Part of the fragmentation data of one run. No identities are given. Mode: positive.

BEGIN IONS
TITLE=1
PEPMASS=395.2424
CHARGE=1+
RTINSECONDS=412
81.071 5
85.077 5
89.061 6
95.087 5
95.130 3
97.103 7
108.014 4
123.118 5
131.087 5
133.088 4
161.134 4
171.856 4
174.992 6
210.166 4
222.230 4
303.232 7
331.182 6
349.195 14
349.241 39
350.240 5
358.983 4
385.172 4
395.241 100
END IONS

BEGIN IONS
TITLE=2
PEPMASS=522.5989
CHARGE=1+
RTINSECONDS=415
85.077 2
85.102 2
89.061 6
133.087 2
182.976 2
240.736 2
264.269 3
270.319 3
330.849 2
439.847 7
495.831 18
522.597 100
END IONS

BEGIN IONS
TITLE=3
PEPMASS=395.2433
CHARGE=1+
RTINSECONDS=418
95.087 4
107.087 5
110.072 5
132.927 4
133.103 4
145.103 6
159.118 12
195.123 4
206.120 5
211.879 4
303.233 8
331.182 7
349.234 45
350.243 17
395.240 100
END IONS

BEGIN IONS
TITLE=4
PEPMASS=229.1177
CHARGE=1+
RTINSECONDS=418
81.046 8
83.061 4
95.062 9
106.040 15
107.062 11
108.057 5
109.077 5
110.072 19
112.088 7
120.057 7
122.073 14
124.088 7
130.968 9
134.073 8
146.073 8
147.068 50
147.081 17
148.076 10
148.089 32
149.072 7
149.084 21
151.100 9
161.084 12
163.100 10
165.010 10
173.084 7
187.098 50
188.094 23
188.108 100
189.115 32
190.111 8
202.112 13
206.105 6
211.129 5
212.095 4
229.120 50
END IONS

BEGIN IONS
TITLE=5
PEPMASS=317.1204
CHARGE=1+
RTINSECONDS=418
78.992 2
105.035 4
113.061 4
123.119 4
149.061 7
150.065 5
180.002 3
253.866 4
255.318 3
317.121 100
END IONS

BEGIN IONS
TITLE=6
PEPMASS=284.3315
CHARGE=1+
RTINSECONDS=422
80.949 2
89.061 2
94.025 1
95.062 2
95.087 2
97.102 2
103.077 5
109.078 2
110.072 3
112.088 1
115.965 2
116.973 8
124.088 2
134.072 2
149.083 2
151.100 2
161.084 2
175.101 2
202.111 7
228.898 2
233.900 12
238.882 6
240.234 3
243.137 2
244.133 2
251.912 2
253.088 2
260.924 2
261.899 7
279.908 2
284.331 100
END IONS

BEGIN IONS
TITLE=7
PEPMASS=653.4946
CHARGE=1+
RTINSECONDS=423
225.114 4
250.257 3
478.305 3
497.677 3
573.440 5
653.495 100
END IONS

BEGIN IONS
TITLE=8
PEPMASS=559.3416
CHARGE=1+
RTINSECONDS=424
83.087 1
85.077 1
89.061 1
89.918 1
95.050 2
115.077 1
127.023 6
128.916 1
128.925 7
144.082 1
149.098 5
181.070 1
183.086 3
188.979 2
204.957 6
222.965 66
223.970 5
224.963 4
261.019 3
278.999 6
279.027 100
280.035 10
281.028 7
283.265 2
311.299 2
335.090 21
336.098 5
447.355 1
END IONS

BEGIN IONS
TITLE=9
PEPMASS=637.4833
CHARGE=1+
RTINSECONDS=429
81.035 5
121.103 5
149.135 5
177.129 18
191.108 10
233.190 56
234.196 7
295.174 25
349.220 8
362.230 6
377.215 6
405.305 8
433.278 10
434.283 6
563.419 23
564.419 6
619.471 100
620.476 57
END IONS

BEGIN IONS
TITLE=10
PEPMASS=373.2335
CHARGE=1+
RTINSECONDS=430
83.087 6
90.978 68
104.131 5
108.139 6
149.088 5
327.192 12
327.226 100
328.236 32
END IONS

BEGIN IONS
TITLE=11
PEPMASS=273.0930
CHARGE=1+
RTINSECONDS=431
95.087 2
97.077 3
109.077 2
110.072 4
111.093 2
112.088 3
122.072 3
123.081 2
124.088 3
135.082 3
136.089 3
147.000 7
148.088 2
148.997 2
149.083 3
150.094 2
150.105 10
151.941 2
161.084 3
163.099 2
164.095 2
165.011 12
167.008 5
174.011 9
175.006 2
176.009 7
178.111 2
201.166 2
203.147 2
207.952 9
230.143 4
230.968 10
232.072 6
232.965 4
233.078 2
273.094 100
END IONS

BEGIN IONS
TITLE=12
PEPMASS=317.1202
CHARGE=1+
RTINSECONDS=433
80.949 11
82.946 4
85.103 1
90.978 7
109.077 2
113.061 3
122.871 2
129.024 2
149.061 4
150.065 2
225.089 2
317.120 100
END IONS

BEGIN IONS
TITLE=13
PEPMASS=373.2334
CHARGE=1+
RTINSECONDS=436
85.077 3
90.977 51
170.034 4
327.193 7
327.227 100
328.236 24
373.237 22
END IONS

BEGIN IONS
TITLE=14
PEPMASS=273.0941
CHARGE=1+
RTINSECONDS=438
83.061 2
95.062 2
95.087 2
97.066 3
97.077 3
98.073 2
101.061 2
109.077 3
111.081 2
112.088 3
122.074 2
124.088 3
136.089 3
137.083 2
138.104 2
146.999 3
149.083 2
150.105 9
165.010 7
165.115 2
167.008 3
173.998 2
174.009 11
176.009 3
191.132 2
201.166 2
203.146 6
207.951 7
214.111 2
230.142 2
230.968 7
232.072 3
232.132 2
232.965 5
233.077 4
273.094 100
END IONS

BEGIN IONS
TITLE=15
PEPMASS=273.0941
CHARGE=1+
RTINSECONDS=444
80.949 2
88.077 1
97.066 2
97.077 2
109.077 2
111.082 2
112.088 2
122.072 1
133.103 1
134.073 2
142.954 1
148.088 2
149.083 3
150.104 9
151.099 2
165.010 3
167.008 2
173.134 1
174.011 7
176.009 3
188.095 2
189.117 2
201.166 2
207.951 3
230.143 2
230.968 3
231.138 2
232.072 6
233.080 6
251.870 2
256.268 2
269.880 2
273.094 100
END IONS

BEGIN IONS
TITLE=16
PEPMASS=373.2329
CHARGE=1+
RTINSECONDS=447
90.977 69
170.077 4
216.236 3
327.227 100
328.236 17
355.831 4
373.237 27
END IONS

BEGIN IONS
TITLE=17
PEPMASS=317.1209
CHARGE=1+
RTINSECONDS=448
80.948 17
82.946 9
90.978 9
101.950 1
110.073 2
112.088 2
122.162 2
131.109 2
150.065 2
305.147 2
317.121 100
END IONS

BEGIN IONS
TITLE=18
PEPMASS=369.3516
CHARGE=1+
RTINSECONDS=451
81.071 50
83.087 24
85.077 41
85.102 7
90.978 21
93.071 10
95.087 66
97.103 17
105.071 13
107.087 20
109.101 68
111.118 19
119.087 19
121.101 33
123.119 31
133.103 23
135.119 52
137.134 7
147.117 100
148.122 19
149.135 29
161.133 78
163.150 9
175.150 34
179.182 8
187.151 8
189.167 18
201.165 8
203.182 17
215.181 15
229.198 8
233.229 8
243.215 19
247.245 9
287.277 8
325.218 22
END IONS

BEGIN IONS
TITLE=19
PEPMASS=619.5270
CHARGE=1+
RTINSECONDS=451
85.077 7
142.940 9
151.159 4
153.079 4
164.920 74
181.817 4
516.448 4
552.335 5
619.527 100
END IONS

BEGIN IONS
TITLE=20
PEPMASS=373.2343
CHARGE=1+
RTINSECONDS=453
90.977 75
94.076 4
106.130 4
111.869 3
113.858 3
125.112 4
154.029 4
155.105 4
327.193 6
327.227 100
328.232 24
373.239 29
END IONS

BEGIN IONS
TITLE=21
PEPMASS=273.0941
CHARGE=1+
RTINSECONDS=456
83.062 29
95.062 19
95.087 18
97.066 19
97.077 19
98.073 35
109.077 54
110.072 41
111.081 23
111.093 18
112.088 26
122.073 30
124.088 28
134.073 18
136.088 25
138.104 18
147.000 24
148.088 34
149.084 36
150.105 93
161.084 25
163.099 25
165.011 100
165.116 25
174.011 82
177.116 20
178.111 21
192.127 24
201.165 20
203.146 24
207.952 24
214.111 25
216.128 30
230.968 21
231.140 30
232.159 31
END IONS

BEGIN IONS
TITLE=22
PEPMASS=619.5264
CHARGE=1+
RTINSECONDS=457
95.087 4
131.080 4
142.940 11
164.921 85
174.914 4
256.168 4
291.237 5
505.105 4
619.527 100
END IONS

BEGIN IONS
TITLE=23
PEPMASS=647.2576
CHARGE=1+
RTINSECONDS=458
117.092 3
142.939 36
164.921 100
232.908 31
505.340 2
END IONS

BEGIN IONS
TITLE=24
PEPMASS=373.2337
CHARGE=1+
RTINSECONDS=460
90.977 77
303.710 3
327.194 9
327.227 100
328.231 33
355.857 4
373.239 19
END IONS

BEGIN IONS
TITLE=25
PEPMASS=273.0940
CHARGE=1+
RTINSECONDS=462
80.949 3
83.062 2
95.062 2
97.066 2
97.077 3
106.087 3
109.077 2
110.072 4
111.092 2
112.088 3
119.087 2
122.073 3
124.088 3
136.088 2
146.999 2
148.088 5
148.997 2
149.084 2
150.105 9
161.083 5
163.100 2
165.009 10
167.008 3
174.009 10
176.008 3
189.114 4
207.951 3
229.122 2
230.142 3
230.967 3
231.139 2
232.072 3
232.158 2
233.079 7
251.870 2
273.094 100
END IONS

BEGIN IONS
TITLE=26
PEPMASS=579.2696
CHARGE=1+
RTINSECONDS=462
85.102 1
90.978 2
95.087 1
142.941 21
156.851 1
164.920 100
166.918 2
262.253 12
END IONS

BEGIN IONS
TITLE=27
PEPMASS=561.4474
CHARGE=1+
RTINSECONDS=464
85.102 2
89.061 3
90.978 11
153.817 2
158.966 11
219.748 3
226.955 3
255.896 3
262.256 5
449.445 3
534.359 3
561.448 100
END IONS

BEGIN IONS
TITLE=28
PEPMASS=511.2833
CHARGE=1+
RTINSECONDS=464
80.948 21
82.946 6
90.978 12
142.939 100
144.936 1
158.965 2
199.229 1
206.896 1
216.923 9
218.921 3
348.325 1
356.702 1
432.288 1
468.860 1
END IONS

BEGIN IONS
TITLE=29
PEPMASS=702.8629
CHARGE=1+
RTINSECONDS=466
90.977 36
158.964 47
159.968 1
226.951 100
227.955 4
294.939 8
362.926 21
363.930 2
430.914 7
END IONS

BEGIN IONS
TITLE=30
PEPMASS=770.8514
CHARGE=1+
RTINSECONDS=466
80.949 2
90.978 35
158.964 44
216.926 2
226.951 100
227.958 4
286.990 11
294.939 7
362.926 21
430.914 10
END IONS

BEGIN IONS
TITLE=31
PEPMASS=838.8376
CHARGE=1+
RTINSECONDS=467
80.949 1
90.977 29
158.964 36
216.926 3
226.930 6
226.951 100
227.957 1
286.991 6
294.938 5
362.926 21
430.913 15
431.921 1
498.910 3
771.379 1
END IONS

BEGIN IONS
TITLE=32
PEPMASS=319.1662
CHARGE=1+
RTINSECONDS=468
80.949 1
82.946 1
90.978 3
107.062 1
108.046 1
149.073 2
182.897 2
184.889 39
213.115 2
237.115 1
252.880 6
256.845 1
274.856 4
278.144 3
319.166 100
END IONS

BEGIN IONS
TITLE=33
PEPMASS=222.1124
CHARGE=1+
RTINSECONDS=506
84.961 3
89.061 4
91.055 4
99.045 4
113.965 18
114.950 5
119.051 27
123.082 3
125.073 3
131.976 4
132.960 6
135.046 5
135.907 2
137.062 3
137.966 13
141.961 15
149.023 100
150.029 4
153.961 11
155.975 79
156.985 34
159.947 8
159.971 13
163.041 10
165.056 4
165.093 4
174.994 18
177.055 23
177.956 54
178.125 26
182.964 5
184.075 4
200.922 3
200.972 77
205.126 4
222.116 58
END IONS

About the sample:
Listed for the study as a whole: Homo sapiens, environmental samples
MS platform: Orbitrap (Q-Exactive)
Study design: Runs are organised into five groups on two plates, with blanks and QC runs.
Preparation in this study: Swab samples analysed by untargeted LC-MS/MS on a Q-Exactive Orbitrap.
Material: swab
